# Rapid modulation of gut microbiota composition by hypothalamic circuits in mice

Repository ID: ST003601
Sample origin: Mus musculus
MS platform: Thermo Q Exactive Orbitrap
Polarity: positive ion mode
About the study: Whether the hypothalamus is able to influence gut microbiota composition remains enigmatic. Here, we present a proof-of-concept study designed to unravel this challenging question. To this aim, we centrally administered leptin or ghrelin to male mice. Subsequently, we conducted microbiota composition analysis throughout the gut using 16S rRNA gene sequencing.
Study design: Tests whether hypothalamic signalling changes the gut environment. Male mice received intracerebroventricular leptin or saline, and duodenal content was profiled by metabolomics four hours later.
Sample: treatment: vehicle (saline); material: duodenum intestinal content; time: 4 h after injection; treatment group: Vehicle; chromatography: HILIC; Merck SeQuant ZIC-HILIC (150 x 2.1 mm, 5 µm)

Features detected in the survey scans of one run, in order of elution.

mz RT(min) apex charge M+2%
170.0811 7.45 1.4e5 - -
124.0523 7.45 1.3e5 - -
540.3749 7.45 1.3e5 - -
372.3105 7.45 1.3e5 - -
132.0656 7.45 1.2e5 - -
226.1184 7.45 1.1e5 - -
62.0369 7.45 1.0e5 - -
355.2836 7.45 9.6e4 - -
147.0764 7.45 9.5e4 - -
219.0797 7.45 9.2e4 - -
169.1334 7.45 9.2e4 - -
83.0706 7.45 8.5e4 - -
357.3552 7.45 8.2e4 - -
521.5124 7.45 5.9e4 - -
294.2271 7.45 5.6e4 - -
328.2225 7.50 1.8e6 1 -
130.1590 7.50 1.6e6 - -
86.0963 7.50 1.3e6 - -
350.1011 7.50 1.1e6 - -
165.0771 7.50 9.8e5 1 -
116.0706 7.50 9.3e5 - -
148.0968 7.50 7.3e5 - -
215.1389 7.50 6.3e5 1 -
122.0964 7.50 5.4e5 1 -
130.0499 7.50 5.4e5 - -
186.0760 7.50 5.3e5 - -
113.0345 7.50 4.6e5 - -
219.1365 7.50 3.9e5 - -
85.0282 7.50 3.6e5 - -
144.0655 7.50 3.3e5 - -
60.0810 7.50 3.0e5 - -
263.1385 7.50 2.8e5 - -
129.0658 7.50 2.7e5 - -
126.0550 7.50 2.3e5 - -
138.0548 7.50 1.9e5 - -
81.0471 7.50 1.4e5 - -
115.0502 7.50 1.4e5 - -
369.3511 7.50 1.4e5 - -
80.0496 7.50 1.3e5 - -
158.1539 7.50 1.3e5 - -
84.0443 7.50 1.2e5 - -
459.2633 7.50 1.1e5 - -
388.2532 7.50 1.0e5 - -
501.2662 7.50 9.2e4 - -
114.0550 7.50 8.5e4 - -
155.0814 7.50 8.2e4 - -
181.0719 7.50 7.7e4 - -
140.0818 7.50 7.6e4 - -
170.1175 7.50 7.6e4 - -
143.1179 7.50 7.1e4 - -
96.0443 7.50 6.8e4 - -
182.1540 7.50 6.0e4 - -
81.0646 7.50 5.6e4 - -
141.0659 7.50 5.1e4 - -
87.0552 7.50 5.0e4 - -
182.0813 7.50 4.9e4 - -
118.0862 7.55 1.9e6 - -
330.2382 7.55 1.4e6 - -
427.2911 7.55 1.2e6 1 -
218.1277 7.55 7.7e5 - -
73.0761 7.55 5.3e5 - -
416.2982 7.55 4.6e5 - -
124.0757 7.55 4.5e5 - -
159.0651 7.55 3.3e5 - -
173.1285 7.55 2.8e5 - -
532.2939 7.55 2.7e5 - -
218.1529 7.55 2.6e5 - -
218.0531 7.55 2.0e5 - -
267.1449 7.55 1.9e5 - -
81.0422 7.55 1.2e5 - -
122.0600 7.55 1.1e5 - -
108.0575 7.55 1.0e5 - -
172.1331 7.55 9.1e4 - -
112.0757 7.55 7.6e4 - -
195.0877 7.55 7.3e4 - -
152.0818 7.55 6.9e4 - -
184.9855 7.55 6.5e4 - -
81.0253 7.55 6.2e4 - -
167.0563 7.55 6.0e4 - -
171.1128 7.55 5.5e4 - -
221.0953 7.61 1.1e6 - -
374.2534 7.61 9.7e5 - -
60.0447 7.61 9.3e5 - -
362.2102 7.61 9.2e5 1 -
72.0808 7.61 5.3e5 - -
96.0637 7.61 4.3e5 - -
102.0549 7.61 3.5e5 - -
156.1383 7.61 2.4e5 - -
168.0653 7.61 1.7e5 - -
143.0815 7.61 1.3e5 - -
344.2276 7.61 1.0e5 - -
194.1175 7.61 9.6e4 - -
123.0508 7.61 7.9e4 - -
558.3854 7.61 7.2e4 - -
96.0574 7.61 6.9e4 - -
139.1230 7.61 6.2e4 - -
111.0917 7.61 5.6e4 - -
88.0869 7.66 1.8e6 - -
342.2384 7.66 1.7e6 1 -
118.1226 7.66 1.7e6 1 -
144.1019 7.66 9.5e5 - -
112.0505 7.66 8.4e5 - -
161.1073 7.66 6.0e5 - -
144.0807 7.66 5.6e5 - -
188.0916 7.66 4.5e5 - -
88.0392 7.66 4.4e5 - -
514.3596 7.66 2.9e5 - -
86.0599 7.66 2.6e5 - -
127.0866 7.66 1.8e5 - -
330.1908 7.66 1.7e5 - -
61.0287 7.66 1.5e5 - -
387.2597 7.66 1.3e5 - -
318.2271 7.66 1.3e5 - -
169.0971 7.66 9.1e4 - -
517.3301 7.66 8.5e4 - -
161.0920 7.66 7.9e4 - -
179.0638 7.66 6.6e4 - -
446.3105 7.66 6.1e4 - -
127.0502 7.66 5.5e4 - -
429.2700 7.66 4.8e4 - -
95.0562 7.66 4.8e4 - -
415.2910 7.72 1.4e6 - -
376.2226 7.72 6.1e5 1 -
768.5534 7.72 4.6e5 1 -
194.0481 7.72 4.6e5 - -
142.0263 7.72 3.8e5 - -
459.3172 7.72 2.0e5 - -
141.1023 7.72 1.7e5 - -
175.1077 7.72 1.0e5 - -
110.0600 7.72 8.8e4 - -
388.2325 7.72 7.4e4 - -
304.1022 7.77 4.2e5 - -
348.1945 7.77 3.1e5 - -
447.2627 7.77 2.2e5 - -
264.1454 7.77 1.8e5 - -
125.0710 7.77 1.3e5 - -
69.0448 7.77 9.4e4 - -
222.0971 7.83 1.5e6 - -
233.1493 7.83 1.5e6 - -
204.0865 7.83 1.2e6 - -
204.1230 7.83 9.3e5 - -
468.3085 7.83 6.0e5 - -
146.1175 7.83 5.1e5 - -
70.0651 7.83 4.3e5 - -
160.1513 7.83 3.9e5 - -
187.1078 7.83 3.3e5 - -
495.2961 7.83 3.1e5 - -
160.1123 7.83 3.0e5 - -
413.2756 7.83 2.9e5 - -
66.0340 7.83 2.4e5 - -
386.2167 7.83 2.4e5 - -
102.1277 7.83 1.7e5 - -
83.0713 7.83 1.1e5 - -
247.1108 7.83 1.0e5 - -
306.2789 7.83 8.9e4 - -
67.0292 7.83 8.6e4 - -
256.1751 7.83 8.0e4 - -
101.0597 7.88 1.3e6 - -
206.0443 7.88 1.1e6 - -
102.0662 7.88 9.3e5 - -
288.1801 7.88 6.3e5 1 -
79.0291 7.88 6.1e5 - -
394.1792 7.88 6.0e5 - -
94.0525 7.88 5.7e5 - -
114.0914 7.88 4.6e5 - -
274.1756 7.88 3.6e5 - -
174.1489 7.88 3.5e5 - -
230.1518 7.88 3.0e5 - -
115.0865 7.88 1.9e5 - -
167.0895 7.88 1.8e5 - -
100.1120 7.88 1.8e5 - -
152.1071 7.88 1.7e5 - -
500.3436 7.88 1.4e5 - -
142.0861 7.88 9.6e4 - -
90.0549 7.93 1.6e6 - -
160.1447 7.93 1.3e6 - -
401.2754 7.93 1.1e6 1 -
182.9850 7.93 9.8e5 - -
88.0757 7.93 9.3e5 - -
110.0200 7.93 9.0e5 - -
108.0682 7.93 7.2e5 - -
122.0270 7.93 6.9e5 - -
67.0418 7.93 5.8e5 - -
120.0807 7.93 5.3e5 - -
64.0160 7.93 4.8e5 - -
141.1135 7.93 4.5e5 - -
83.0802 7.93 4.5e5 - -
435.2599 7.93 4.3e5 - -
445.3018 7.93 3.3e5 - -
343.2952 7.93 3.2e5 - -
290.1957 7.93 3.1e5 - -
433.2468 7.93 2.7e5 - -
171.1491 7.93 2.7e5 - -
150.0584 7.93 2.6e5 - -
120.1019 7.93 2.6e5 - -
128.0819 7.93 2.5e5 - -
120.0655 7.93 2.4e5 - -
119.0896 7.93 1.9e5 - -
82.0418 7.93 1.9e5 - -
201.1232 7.93 1.8e5 - -
